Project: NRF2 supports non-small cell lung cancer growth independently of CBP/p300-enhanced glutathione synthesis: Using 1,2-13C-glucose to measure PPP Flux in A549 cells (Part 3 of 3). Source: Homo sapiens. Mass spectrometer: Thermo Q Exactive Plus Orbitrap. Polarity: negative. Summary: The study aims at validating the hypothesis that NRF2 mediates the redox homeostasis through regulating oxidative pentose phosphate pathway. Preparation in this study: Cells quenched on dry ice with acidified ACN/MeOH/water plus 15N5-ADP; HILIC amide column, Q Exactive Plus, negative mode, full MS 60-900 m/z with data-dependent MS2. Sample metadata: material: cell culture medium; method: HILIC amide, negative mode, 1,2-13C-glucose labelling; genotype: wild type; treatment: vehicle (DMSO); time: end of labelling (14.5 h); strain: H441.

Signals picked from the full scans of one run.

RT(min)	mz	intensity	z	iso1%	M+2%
3.15	125.899	1.6e5	-	-	-
3.15	116.967	1.3e5	-	-	-
3.15	139.025	1.1e5	-	-	-
3.16	171.065	6.4e5	1	10	-
3.16	128.034	2.1e5	-	-	-
3.16	146.045	9.0e4	-	-	-
3.16	116.923	1.3e5	-	-	-
3.16	96.968	1.2e5	-	-	-
3.16	200.986	9.7e4	-	-	-
3.17	116.933	2.6e5	-	-	-
3.17	127.075	1.4e5	-	-	-
3.17	103.002	1.4e5	-	-	-
3.17	127.025	9.9e4	-	-	-
3.17	187.097	1.9e5	-	-	-
3.18	116.886	1.4e5	-	-	-
3.18	95.951	6.1e5	-	-	-
3.18	212.090	1.6e5	-	-	-
3.18	116.923	1.2e5	-	-	-
3.18	87.019	9.5e4	-	-	-
3.18	109.039	9.4e4	-	-	-
3.19	173.045	1.4e5	-	-	-
3.19	136.990	2.8e5	-	-	-
3.19	116.933	2.7e5	-	-	-
3.20	200.056	1.4e5	-	-	-
3.23	125.899	1.7e5	-	-	-
3.23	248.842	1.0e5	-	-	-
3.23	137.026	8.4e4	-	-	-
3.24	134.893	4.8e5	-	-	-
3.25	116.933	2.9e5	-	-	-
3.25	404.077	9.7e4	-	-	-
3.25	116.923	1.3e5	-	-	-
3.26	171.873	1.8e5	-	-	-
3.26	201.534	1.1e5	-	-	-
3.26	95.980	9.0e4	-	-	-
3.26	302.000	1.3e5	-	-	-
3.27	116.886	1.4e5	-	-	-
3.27	148.905	1.1e5	-	-	-
3.27	227.960	8.7e4	-	-	-
3.27	278.981	8.1e4	-	-	-
3.27	134.046	5.6e5	-	-	-
3.27	125.899	1.8e5	-	-	-
3.27	217.011	1.7e5	-	-	-
3.27	308.099	1.3e5	-	-	-
3.28	179.055	5.6e5	-	-	-
3.29	143.034	1.2e5	-	-	-
3.29	113.023	2.2e5	-	-	-
3.30	123.901	5.0e5	-	-	-
3.30	116.933	2.7e5	-	-	-
3.30	125.899	1.8e5	-	-	-
3.30	161.045	1.4e5	-	-	-
3.30	255.196	9.1e4	-	-	-
3.30	360.977	7.9e4	-	-	-
3.30	313.931	1.0e6	-	-	-
3.30	99.924	2.1e5	-	-	-
3.30	200.022	1.1e5	-	-	-
3.31	288.076	8.6e4	-	-	-
3.31	131.034	6.8e5	-	-	-
3.31	62.003	2.3e5	-	-	-
3.33	127.075	1.3e5	-	-	-
3.34	171.065	4.6e5	1	14	-
3.34	116.887	9.6e4	-	-	-
3.34	141.010	7.8e4	-	-	-
3.34	94.979	7.6e5	-	-	-
3.34	121.040	4.0e5	-	-	-
3.34	116.968	1.5e5	-	-	-
3.34	200.986	1.3e5	-	-	-
3.34	368.871	1.0e5	-	-	-
3.35	237.950	2.1e5	-	-	-
3.35	273.891	7.8e4	-	-	-
3.36	116.923	1.3e5	-	-	-
3.36	116.933	2.8e5	-	-	-
3.36	99.924	2.3e5	-	-	-
3.36	160.061	7.7e4	-	-	-
3.37	216.994	8.6e4	-	-	-
3.37	279.000	8.3e4	-	-	-
3.38	224.027	1.5e5	-	-	-
3.38	290.894	1.3e5	-	-	-
3.39	314.930	3.9e5	-	-	-
3.39	137.034	2.4e5	-	-	-
3.39	350.860	2.2e5	-	-	-
3.39	140.961	1.0e5	-	-	-
3.39	169.876	5.1e5	-	-	-
3.39	248.845	2.1e5	-	-	-
3.39	432.084	8.9e4	-	-	-
3.39	99.924	2.2e5	-	-	-
3.39	125.899	1.7e5	-	-	-
3.39	249.103	1.5e5	-	-	-
3.39	170.990	1.3e5	-	-	-
3.39	116.969	1.2e5	-	-	-
3.39	141.071	8.4e4	-	-	-
3.40	270.889	1.0e5	-	-	-
3.40	157.993	9.5e4	-	-	-
3.40	251.074	7.7e4	-	-	-
3.40	116.933	2.5e5	-	-	-
3.41	121.039	6.5e5	-	-	-
3.42	118.926	6.0e5	-	-	-
3.42	187.097	4.9e5	1	14	-
3.42	374.992	3.8e5	-	-	-
3.42	116.933	3.3e5	-	-	-
3.42	273.883	3.3e5	-	-	-
3.42	433.068	2.5e5	1	29	-
3.42	116.034	1.2e5	-	-	-
3.42	203.990	1.0e5	-	-	-
3.42	310.902	1.7e5	-	-	-
3.42	408.067	1.0e5	-	-	-
3.42	269.212	8.1e4	-	-	-
3.43	116.971	9.5e4	-	-	-
3.43	121.039	6.9e5	1	8	-
3.43	99.924	2.1e5	-	-	-
3.44	311.020	4.9e5	1	21	-
3.44	148.043	2.5e5	-	-	-
3.44	125.899	2.1e5	-	-	-
3.44	95.980	9.2e4	-	-	-
3.44	124.983	1.1e5	-	-	-
3.44	155.946	8.3e4	-	-	-
3.45	116.933	2.8e5	-	-	-
3.45	116.923	1.2e5	-	-	-
3.45	148.969	9.2e4	-	-	-
3.45	217.104	8.3e4	-	-	-
3.45	217.011	1.9e5	-	-	-
3.45	99.924	1.8e5	-	-	-
3.45	315.928	1.6e5	-	-	-
3.46	124.006	3.5e5	-	-	-
3.46	391.908	1.7e5	-	-	-
3.46	141.009	1.2e5	-	-	-
3.46	167.877	5.7e5	-	-	-
3.47	99.924	1.8e5	-	-	-
3.47	355.978	1.4e5	-	-	-
3.48	116.933	2.9e5	-	-	-
3.48	295.920	9.5e4	-	-	-
3.48	309.280	7.8e4	-	-	-
3.49	347.043	1.8e5	2	58	-
3.49	116.923	1.1e5	-	-	-
3.49	82.040	8.2e4	-	-	-
3.49	216.030	2.6e5	2	34	-
3.49	217.012	1.7e5	-	-	-
3.49	249.103	1.4e5	-	-	-
3.49	217.029	1.3e5	-	-	-
3.49	116.969	1.0e5	-	-	-
3.49	217.107	9.6e4	-	-	-
3.49	202.025	1.7e5	-	-	-
3.50	159.938	3.4e5	-	-	-
3.50	203.022	2.2e5	-	-	-
3.50	100.003	1.3e5	-	-	-
3.50	216.994	1.1e5	-	-	-
3.50	216.899	9.8e4	-	-	-
3.50	180.087	9.3e4	-	-	-
3.51	125.899	2.1e5	-	-	-
3.51	246.062	2.0e5	-	-	-
3.51	217.048	1.9e5	-	-	-
3.51	244.068	1.3e5	-	-	-
3.51	244.066	1.1e5	-	-	-
3.52	271.094	1.4e5	-	-	-
3.52	112.998	8.8e4	-	-	-
3.52	117.018	7.0e5	-	-	-
3.52	181.070	6.0e5	-	-	-
3.52	217.030	2.3e5	-	-	-
3.52	63.991	1.8e5	-	-	-
3.52	220.039	1.4e5	-	-	-
3.52	221.070	1.2e5	-	-	-
3.52	395.049	1.1e5	-	-	-
3.52	249.095	1.2e6	1	9	5
3.52	116.070	1.0e6	1	7	-
3.52	174.992	2.3e5	-	-	-
3.52	141.010	1.6e5	-	-	-
3.52	216.992	1.2e5	-	-	-
3.52	110.023	9.1e4	-	-	-
3.53	224.073	3.7e5	-	-	-
3.53	227.068	2.5e5	-	-	-
3.53	116.933	2.4e5	-	-	-
3.53	284.990	1.8e5	-	-	-
3.53	116.923	1.2e5	-	-	-
3.54	116.968	1.4e5	-	-	-
3.54	141.069	2.0e5	-	-	-
3.54	125.899	1.7e5	-	-	-
3.54	218.998	1.3e5	-	-	-
3.54	127.896	1.2e5	-	-	-
3.54	142.040	8.1e4	-	-	-
3.55	116.070	9.2e5	-	-	-
3.55	114.055	5.8e5	-	-	-
3.55	141.022	2.2e5	-	-	-
3.55	239.077	1.1e5	-	-	-
3.55	73.019	6.5e5	-	-	-
3.55	179.055	5.9e5	1	11	-
3.55	128.003	1.3e5	-	-	-
3.56	113.023	2.1e5	-	-	-
3.56	127.030	1.1e5	-	-	-
3.56	185.045	8.9e4	-	-	-
3.56	298.142	8.6e4	-	-	-
3.56	71.013	6.6e5	-	-	-
3.56	103.030	4.3e5	-	-	-
3.56	151.051	1.1e5	-	-	-
3.57	145.041	9.7e5	-	-	-
3.57	101.023	8.1e5	1	14	-
3.57	215.032	7.5e5	-	-	-
3.57	114.055	7.2e5	-	-	-
3.57	242.051	7.1e5	1	10	-
3.57	280.988	5.3e5	-	-	-
3.57	133.040	2.9e5	-	-	-
3.57	61.019	2.8e5	-	-	-
3.57	125.899	2.2e5	-	-	-
3.57	97.019	1.5e5	-	-	-
3.57	135.019	1.3e5	-	-	-
3.57	300.996	1.0e5	-	-	-
3.57	149.044	8.9e4	-	-	-
3.57	134.864	8.4e4	-	-	-
3.57	61.001	7.7e4	-	-	-
3.57	224.068	3.0e5	-	-	-
3.57	248.846	1.9e5	-	-	-
3.57	169.874	1.4e5	-	-	-
3.57	223.073	1.0e5	-	-	-
3.57	255.063	9.7e4	-	-	-
3.57	263.985	9.2e4	-	-	-
3.57	366.993	7.9e4	-	-	-
3.57	150.048	1.5e5	-	-	-
3.57	86.032	1.5e5	-	-	-
3.57	114.027	1.4e5	-	-	-
3.57	87.035	1.0e5	-	-	-
3.57	248.990	9.6e4	-	-	-
3.57	72.016	8.0e4	-	-	-
3.57	128.009	7.7e4	-	-	-
3.58	222.076	1.0e6	-	-	-
3.58	186.099	9.0e5	-	-	-
3.58	124.065	2.8e5	-	-	-
3.58	246.121	2.3e5	-	-	-
3.58	185.093	1.7e5	-	-	-
3.58	132.037	1.7e5	-	-	-
3.58	116.042	1.3e5	-	-	-
3.58	62.984	1.2e5	-	-	-
3.58	240.099	1.2e5	-	-	-
3.58	248.956	1.1e5	-	-	-
3.58	199.987	1.0e5	-	-	-
3.58	164.055	7.8e4	-	-	-
3.58	220.995	4.0e5	-	-	-
3.58	87.007	3.0e5	-	-	-
3.58	117.048	1.5e5	-	-	-
3.58	158.988	1.4e5	-	-	-
3.58	248.089	1.4e5	-	-	-
3.58	143.034	1.3e5	-	-	-
3.58	347.545	1.0e5	-	-	-
3.58	92.042	9.5e4	-	-	-
3.59	189.050	1.4e5	-	-	-
3.59	286.025	9.9e4	-	-	-
3.60	167.082	1.2e5	-	-	-
3.60	93.048	9.1e4	-	-	-
3.60	184.009	1.7e5	-	-	-
3.60	256.961	1.7e5	-	-	-
3.60	146.024	8.3e4	-	-	-
3.61	116.933	2.9e5	-	-	-
3.61	99.924	2.1e5	-	-	-
3.61	121.040	1.3e5	-	-	-
3.61	209.004	8.3e4	-	-	-
3.61	292.946	2.8e5	-	-	-
3.61	60.019	2.5e5	-	-	-
3.61	62.003	2.1e5	-	-	-
3.61	60.031	1.8e5	-	-	-
3.61	116.968	1.3e5	-	-	-
3.61	149.944	1.1e5	-	-	-
3.61	217.106	9.4e4	-	-	-
3.61	371.077	8.9e4	-	-	-
3.62	201.534	3.6e5	2	44	-
3.62	141.070	2.4e5	-	-	-
3.62	125.899	1.9e5	-	-	-
3.62	368.871	9.8e4	-	-	-
3.62	119.946	1.6e5	-	-	-
3.62	141.024	1.0e5	-	-	-
3.63	157.544	1.1e5	-	-	-
3.63	179.539	9.7e4	-	-	-
3.63	169.086	9.1e4	-	-	-
3.63	217.011	2.0e5	-	-	-
3.63	391.908	1.5e5	-	-	-
3.64	171.065	5.8e5	-	-	-
3.64	404.077	2.4e5	-	-	-
3.64	127.075	1.5e5	-	-	-
3.64	144.029	8.2e4	-	-	-
3.64	342.062	5.4e5	1	24	-
3.64	173.081	3.7e5	-	-	-
3.64	140.961	2.4e5	-	-	-
3.64	141.010	2.3e5	-	-	-
3.64	248.846	1.9e5	-	-	-
3.64	116.923	1.3e5	-	-	-
3.64	152.999	1.0e5	-	-	-
3.64	147.962	8.1e4	-	-	-
3.65	141.020	2.1e5	-	-	-
3.65	82.028	1.9e5	-	-	-
3.65	125.899	1.9e5	-	-	-
3.65	292.891	1.4e5	-	-	-
3.65	456.995	1.1e5	-	-	-
3.65	216.899	8.4e4	-	-	-
3.65	122.023	7.9e4	-	-	-
3.65	232.924	6.9e5	-	-	-
3.65	117.054	2.0e5	-	-	-
3.66	300.009	1.1e5	-	-	-
3.67	270.889	8.6e4	-	-	-
3.67	117.018	8.9e5	-	-	-
3.67	148.969	1.3e5	-	-	-
3.67	141.010	2.2e5	-	-	-
3.67	248.956	1.0e5	-	-	-
3.67	158.008	8.0e4	-	-	-
3.68	217.105	9.4e4	-	-	-
3.68	117.018	9.9e5	-	-	-
3.68	141.070	2.4e5	-	-	-
3.68	249.100	1.8e5	-	-	-
3.68	157.993	8.4e4	-	-	-
3.68	170.045	8.1e4	-	-	-
3.69	116.968	1.3e5	-	-	-
3.69	116.923	1.3e5	-	-	-
3.70	208.524	7.8e4	-	-	-
3.70	284.056	1.7e5	-	-	-
3.70	233.924	1.2e5	-	-	-
3.71	125.899	1.8e5	-	-	-
3.71	363.558	1.1e5	-	-	-
3.71	446.099	1.1e5	-	-	-
3.71	157.050	1.6e5	-	-	-
3.71	141.021	3.2e5	-	-	-
3.71	166.022	2.8e5	-	-	-
3.71	156.943	2.0e5	-	-	-
3.71	227.165	1.2e5	-	-	-
3.71	185.081	8.4e4	-	-	-
3.72	223.019	6.5e5	-	-	-
3.72	216.899	8.3e4	-	-	-
3.72	363.057	1.7e5	-	-	-
3.72	122.023	1.1e5	-	-	-
3.72	216.992	1.1e5	-	-	-
3.73	219.007	2.3e5	-	-	-
3.73	448.079	1.1e5	-	-	-
3.73	143.990	1.9e5	-	-	-
3.73	141.023	1.1e5	-	-	-
3.74	116.933	3.1e5	-	-	-
3.74	125.899	2.1e5	-	-	-
3.74	355.065	1.9e5	-	-	-
3.74	114.018	1.2e5	-	-	-
3.74	283.028	1.2e5	-	-	-
3.74	325.311	9.9e4	-	-	-
3.74	141.006	9.0e4	-	-	-
3.74	418.104	8.2e4	-	-	-
3.74	140.961	2.5e5	-	-	-
3.74	248.846	2.0e5	-	-	-
3.74	146.907	1.9e5	-	-	-
3.74	211.170	1.0e5	-	-	-
3.75	99.924	2.4e5	-	-	-
3.75	189.050	2.0e5	-	-	-
3.75	327.057	1.9e5	-	-	-
3.75	95.979	9.9e4	-	-	-
3.75	218.963	9.0e4	-	-	-
3.75	141.071	2.2e5	-	-	-
3.76	415.075	1.9e5	-	-	-
3.76	181.013	9.1e4	-	-	-
3.76	294.982	8.4e4	-	-	-
3.76	201.905	8.1e4	-	-	-
3.76	173.045	8.6e5	-	-	-
3.76	141.069	2.0e5	-	-	-
3.76	159.065	2.1e5	-	-	-
3.77	116.923	1.2e5	-	-	-
3.77	185.045	9.2e4	-	-	-
3.78	301.035	8.5e4	-	-	-
3.78	155.007	7.8e4	-	-	-
3.79	381.009	2.5e5	-	-	-
3.79	188.056	2.5e5	-	-	-
3.79	69.008	1.7e5	-	-	-
3.79	99.924	2.2e5	-	-	-
3.80	141.022	2.6e5	-	-	-
3.80	187.060	1.6e5	-	-	-
3.80	152.985	9.7e4	-	-	-
3.80	415.576	9.6e4	-	-	-
3.80	365.061	7.8e4	-	-	-
3.80	61.019	1.8e5	-	-	-
3.80	116.933	3.2e5	-	-	-
3.80	125.899	2.4e5	-	-	-
3.80	305.023	2.3e5	-	-	-
3.80	224.877	1.4e5	-	-	-
3.81	217.011	1.9e5	-	-	-
3.81	116.968	1.4e5	-	-	-
3.81	121.040	9.6e4	-	-	-
3.82	249.100	1.7e5	-	-	-
3.82	116.933	3.0e5	-	-	-
3.82	141.070	2.3e5	-	-	-
3.82	141.011	2.0e5	-	-	-
3.82	401.078	1.8e5	-	-	-
3.82	350.067	8.0e4	-	-	-
3.83	125.899	2.0e5	-	-	-
3.83	116.923	1.2e5	-	-	-
3.83	234.921	9.4e4	-	-	-
3.83	402.085	1.0e5	-	-	-
3.83	141.024	9.3e4	-	-	-
3.83	334.054	8.6e4	-	-	-
3.83	364.727	1.2e5	-	-	-
3.84	140.961	2.0e5	-	-	-
3.84	248.844	1.5e5	-	-	-
3.85	145.049	1.2e6	1	8	-
3.85	91.029	4.6e5	-	-	-
3.85	299.056	3.9e5	-	-	-
3.85	112.039	1.3e5	-	-	-
3.85	174.933	1.2e5	-	-	-
3.85	141.008	9.6e4	-	-	-
3.85	248.956	9.2e4	-	-	-
3.85	115.039	6.6e5	-	-	-
3.85	118.029	2.7e5	-	-	-
3.85	201.996	1.9e5	-	-	-
3.85	146.907	1.6e5	-	-	-
